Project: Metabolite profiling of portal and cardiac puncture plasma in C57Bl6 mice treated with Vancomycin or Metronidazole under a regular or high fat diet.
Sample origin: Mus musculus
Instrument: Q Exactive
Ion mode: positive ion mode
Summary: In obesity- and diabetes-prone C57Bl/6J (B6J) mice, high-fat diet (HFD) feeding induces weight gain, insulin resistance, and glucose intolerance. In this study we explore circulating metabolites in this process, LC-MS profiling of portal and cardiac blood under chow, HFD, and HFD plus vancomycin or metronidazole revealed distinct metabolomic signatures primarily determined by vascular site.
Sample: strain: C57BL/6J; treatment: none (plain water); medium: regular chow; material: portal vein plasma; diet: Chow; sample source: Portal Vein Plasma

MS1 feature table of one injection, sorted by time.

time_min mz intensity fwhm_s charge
0.34 204.048 2.1e6 1 1
0.34 140.999 2.0e6 2 -
0.34 72.080 3.2e5 1 -
0.35 100.111 2.9e6 2 1
0.35 199.216 2.9e6 2 1
0.35 242.257 2.0e6 2 1
0.35 240.242 1.7e6 2 1
0.35 186.195 8.2e5 1 1
0.35 188.211 5.4e5 2 1
0.35 216.242 4.9e5 2 1
0.35 212.211 4.7e5 2 1
0.35 160.180 3.3e5 2 -
0.35 758.562 3.1e5 3 1
0.35 134.117 3.0e5 1 -
0.35 114.066 2.4e5 4 -
0.35 203.051 2.2e5 1 -
0.35 80.947 2.0e5 2 -
0.35 126.021 1.9e5 1 -
0.35 118.086 1.9e5 1 -
0.35 153.138 1.8e5 2 -
0.35 75.099 2.1e6 1 1
0.35 111.091 1.9e6 1 1
0.35 117.138 1.2e6 2 -
0.35 141.138 8.6e5 1 1
0.35 88.075 6.0e5 2 -
0.35 184.180 5.9e5 2 1
0.35 116.106 5.5e5 3 -
0.35 118.122 5.0e5 2 -
0.35 159.148 4.5e5 2 -
0.35 212.073 4.0e5 3 1
0.35 113.107 3.8e5 2 1
0.35 130.158 3.7e5 2 -
0.35 156.149 3.6e5 2 -
0.35 87.091 2.9e5 2 -
0.35 104.106 2.9e5 1 -
0.35 187.216 2.8e5 2 -
0.35 244.273 2.5e5 2 -
0.35 141.958 2.4e5 2 -
0.35 101.119 2.3e5 3 -
0.35 185.164 2.1e5 2 -
0.35 143.154 2.1e5 5 -
0.35 328.231 2.1e5 3 -
0.35 270.288 1.9e5 1 -
0.35 161.164 1.8e5 2 -
0.35 90.976 1.8e5 1 -
0.35 786.593 1.7e5 3 -
0.35 210.195 1.7e5 2 -
0.36 284.205 6.3e5 5 -
0.36 118.064 4.4e5 3 1
0.36 114.091 3.7e5 6 -
0.36 74.098 2.6e5 2 -
0.36 184.985 5.5e5 64 -
0.36 182.984 2.4e5 3 -
0.37 163.132 1.2e6 4 1
0.37 240.179 1.1e6 9 1
0.37 186.980 2.1e5 64 -
0.39 79.021 1.2e6 2 -
0.39 86.096 5.1e5 10 -
0.40 135.101 5.3e5 5 1
0.41 196.153 6.1e5 21 -
0.42 144.981 4.4e5 8 -
0.42 296.043 5.0e5 14 -
0.44 163.132 1.1e6 8 -
0.47 171.148 5.6e5 2 -
0.48 114.091 2.7e5 5 -
0.49 158.026 6.7e5 52 -
0.50 135.101 4.2e5 7 -
0.51 171.148 5.7e5 2 -
0.54 171.148 5.9e5 2 -
0.55 114.091 2.6e5 2 -
0.55 100.075 2.5e5 12 -
0.55 79.021 1.1e6 5 -
0.57 144.981 5.0e5 6 -
0.57 83.060 2.0e5 20 -
0.60 79.021 1.0e6 2 -
0.60 171.148 6.2e5 4 -
0.63 144.981 5.9e5 4 1
0.63 135.101 3.8e5 5 -
0.63 163.132 1.0e6 9 -
0.65 114.091 2.6e5 6 -
0.65 171.148 5.9e5 3 -
0.67 79.021 9.9e5 3 -
0.69 130.060 3.8e5 16 -
0.70 74.096 1.7e6 5 -
0.71 144.981 2.8e5 3 -
0.71 79.021 8.9e5 1 -
0.72 114.091 2.2e5 3 -
0.73 130.060 3.9e5 1 -
0.74 171.148 5.8e5 3 -
0.75 130.060 4.0e5 1 -
0.75 131.533 3.1e5 1 -
0.77 74.096 1.4e6 3 -
0.79 163.132 9.7e5 23 -
0.79 171.148 6.2e5 3 -
0.79 135.101 3.4e5 6 -
0.79 100.075 2.4e5 2 -
0.82 130.060 4.5e5 1 -
0.83 74.096 1.2e6 2 -
0.83 171.148 6.8e5 2 -
0.83 100.075 2.4e5 5 -
0.84 144.981 5.7e5 10 -
0.86 171.148 6.0e5 2 -
0.86 173.077 3.3e5 24 -
0.87 135.101 3.3e5 1 -
0.89 171.148 6.5e5 1 -
0.91 223.987 4.5e5 35 1
0.92 74.096 1.1e6 4 -
0.93 171.148 6.1e5 2 -
0.94 100.075 2.2e5 4 -
0.94 339.051 2.0e5 6 -
0.95 171.148 5.8e5 1 -
0.97 224.021 1.7e5 5 -
0.98 74.096 1.1e6 22 -
0.98 273.074 3.7e5 5 1
0.98 271.058 3.3e5 5 1
0.98 148.038 3.2e5 6 1
0.99 255.063 8.4e5 6 1
0.99 166.049 2.0e5 5 1
0.99 285.074 1.7e5 7 1
1.01 340.082 8.0e5 7 1
1.01 243.100 9.9e5 6 1
1.01 259.095 3.5e5 6 1
1.01 323.056 3.2e5 7 1
1.02 209.058 3.8e5 6 1
1.04 281.078 4.2e5 6 -
1.04 337.140 1.8e5 12 1
1.05 269.007 4.7e5 9 1
1.05 280.046 2.4e5 7 -
1.05 131.533 4.9e5 1 -
1.05 111.020 3.8e5 1 -
1.05 132.530 2.0e5 1 -
1.07 79.021 7.7e5 2 -
1.07 250.036 1.2e6 7 -
1.08 79.021 6.9e5 3 -
1.09 163.132 9.1e5 9 -
1.09 168.122 3.9e5 52 -
1.10 250.986 1.3e6 16 1
1.10 282.008 6.3e5 7 1
1.10 202.052 2.1e5 7 1
1.10 299.034 1.9e5 6 -
1.10 151.096 1.9e6 55 -
1.10 162.054 6.4e5 7 1
1.10 171.148 6.3e5 4 1
1.10 369.349 4.6e5 5 1
1.11 242.010 2.2e5 10 -
1.17 256.174 3.8e5 76 -
1.19 473.954 2.3e5 4 -
1.20 241.002 6.3e5 7 -
1.20 519.012 2.4e5 5 -
1.21 171.148 5.9e5 4 -
1.21 79.021 7.2e5 19 -
1.22 195.122 2.6e6 75 1
1.23 114.091 2.4e5 41 -
1.23 212.148 1.9e5 72 -
1.25 144.981 4.7e5 3 1
1.25 163.132 8.5e5 6 -
1.25 171.148 6.1e5 2 -
1.28 190.049 3.3e5 10 1
1.28 85.039 2.7e5 55 -
1.30 130.060 5.4e5 2 -
1.30 296.043 4.6e5 11 -
1.31 173.077 1.8e5 12 -
1.33 130.060 4.9e5 1 -
1.33 74.096 9.8e5 5 -
1.34 163.132 8.0e5 2 -
1.34 171.148 5.2e5 4 -
1.34 300.199 3.7e5 78 -
1.36 114.986 5.7e5 3 -
1.36 217.103 2.5e5 11 -
1.37 344.225 1.6e5 77 -
1.38 140.106 2.4e5 64 -
1.40 312.885 7.9e5 6 -
1.40 116.984 7.7e5 6 -
1.40 114.986 7.4e5 4 -
1.40 171.148 4.8e5 2 -
1.40 508.788 3.9e5 6 -
1.40 308.889 2.9e5 6 -
1.40 409.837 2.3e5 6 -
1.40 504.792 2.2e5 6 -
1.40 310.887 8.0e5 6 -
1.40 506.790 4.0e5 6 -
1.40 314.883 2.3e5 6 -
1.41 510.786 2.1e5 6 -
1.44 74.096 6.8e5 13 -
1.50 716.619 4.4e5 7 1
1.52 714.612 2.7e6 7 1
1.52 688.596 1.0e6 7 -
1.52 684.197 2.4e5 4 1
1.52 533.440 1.6e5 5 -
1.53 776.224 5.7e5 4 1
1.53 610.179 4.5e5 4 1
1.53 684.549 3.1e5 6 -
1.54 708.505 3.0e5 4 1
1.54 702.206 9.3e5 3 1
1.54 689.600 5.0e5 7 -
1.54 532.437 4.8e5 5 -
1.54 367.333 3.6e5 7 -
1.54 656.520 2.5e5 5 1
1.54 638.567 2.1e5 5 -
1.54 515.410 2.0e5 5 -
